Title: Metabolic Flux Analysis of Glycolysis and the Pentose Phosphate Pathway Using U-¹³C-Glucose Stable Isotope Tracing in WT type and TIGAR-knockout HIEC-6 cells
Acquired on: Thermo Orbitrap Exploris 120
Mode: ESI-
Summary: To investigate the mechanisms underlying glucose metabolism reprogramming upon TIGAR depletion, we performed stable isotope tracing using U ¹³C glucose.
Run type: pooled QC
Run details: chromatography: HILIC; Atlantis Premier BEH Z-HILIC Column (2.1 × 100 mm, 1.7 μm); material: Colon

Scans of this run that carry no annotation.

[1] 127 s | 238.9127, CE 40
strong (>30%): 223.0285 203.0871 202.0788 194.9060 116.9287 59.0140
medium (5-30%): 238.9130 220.9038 201.0715 176.8958 142.9255 91.0224 74.9910 61.9886
weak (<5%): 195.9054 149.0103 135.9670 79.9017

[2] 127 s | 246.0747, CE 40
strong (>30%): 164.0716 147.0451
medium (5-30%): 203.0867 202.0788 201.0711 72.0091
weak (<5%): 246.0747 103.0553 91.0552 59.0140

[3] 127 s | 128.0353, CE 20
strong (>30%): 128.0353
medium (5-30%): 99.9944
weak (<5%): 50.0320

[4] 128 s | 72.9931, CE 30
strong (>30%): 72.9931 64.3597

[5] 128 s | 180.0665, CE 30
strong (>30%): 169.3599 87.1867 62.9762

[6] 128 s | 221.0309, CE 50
strong (>30%): 203.0868 202.0788
medium (5-30%): 201.0715 178.9834
weak (<5%): 191.0110 103.0210 67.8811 59.0140

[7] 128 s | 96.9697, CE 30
strong (>30%): 96.9697 78.9589

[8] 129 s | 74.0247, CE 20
strong (>30%): 74.0248
medium (5-30%): 74.0330

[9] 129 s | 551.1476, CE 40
strong (>30%): 551.1467 404.0788 386.0690 249.0081 203.0868 202.0788 164.0717 85.9446 72.0091
medium (5-30%): 312.0166 295.0138 294.0060 266.0105 201.9932 201.0716 156.9453 147.0452 110.9398

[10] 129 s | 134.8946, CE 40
strong (>30%): 134.8947
weak (<5%): 108.0316 99.9258 93.0208 66.0098

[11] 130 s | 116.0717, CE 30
strong (>30%): 99.9258
medium (5-30%): 116.0716

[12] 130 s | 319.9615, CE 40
strong (>30%): 203.0868 202.0788 110.9054 61.9884
medium (5-30%): 319.9619 274.9769 256.9652 201.0712 119.9060 106.9186
weak (<5%): 279.2587 211.9686 210.9628 177.0448 165.9113 121.9219

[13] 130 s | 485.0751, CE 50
strong (>30%): 203.0867 202.0788
medium (5-30%): 201.0717
weak (<5%): 299.9118 293.0007 203.0530 202.1030 173.9525

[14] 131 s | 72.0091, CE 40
strong (>30%): 72.0093
medium (5-30%): 69.0688

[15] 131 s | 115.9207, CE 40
strong (>30%): 115.9208
medium (5-30%): 99.9258
weak (<5%): 72.0536 63.0141

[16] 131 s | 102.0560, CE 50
strong (>30%): 83.0949 57.9934

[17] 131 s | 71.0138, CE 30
strong (>30%): 71.0505 71.0140

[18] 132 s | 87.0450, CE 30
strong (>30%): 87.0453 65.8604

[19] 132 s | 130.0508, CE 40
strong (>30%): 125.6195 119.3455 110.9142 102.4520 91.6986 87.4398 66.7070 54.8544

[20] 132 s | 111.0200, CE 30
strong (>30%): 111.0204
medium (5-30%): 68.0258

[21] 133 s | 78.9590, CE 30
strong (>30%): 78.9590 74.0700 73.5420 72.0798 66.8994

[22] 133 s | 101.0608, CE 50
strong (>30%): 101.0610
medium (5-30%): 65.9923

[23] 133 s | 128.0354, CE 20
strong (>30%): 128.0356
medium (5-30%): 99.9949

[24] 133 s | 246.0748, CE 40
strong (>30%): 164.0717 147.0452
medium (5-30%): 203.0866 202.0788 201.0719 72.0091
weak (<5%): 246.0758 100.1302 91.0551 69.8796 61.9885 59.0140

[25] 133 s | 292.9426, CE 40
strong (>30%): 292.9425 274.9767 256.9657 221.1557 208.0647 203.0870 202.0788 201.0716 165.9109 128.8714 119.9056
medium (5-30%): 236.1048 210.9599 121.9217 96.9600 94.9107 79.9574 61.9885

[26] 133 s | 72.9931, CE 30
strong (>30%): 72.9933 50.2556

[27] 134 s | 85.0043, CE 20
strong (>30%): 70.2971 59.8252

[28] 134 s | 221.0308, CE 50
strong (>30%): 203.0872 202.0788 201.0714
medium (5-30%): 221.0295 178.9860 59.0140
weak (<5%): 212.9763 202.0554

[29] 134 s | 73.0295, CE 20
strong (>30%): 59.3520

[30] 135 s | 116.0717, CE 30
strong (>30%): 116.0717 99.9258
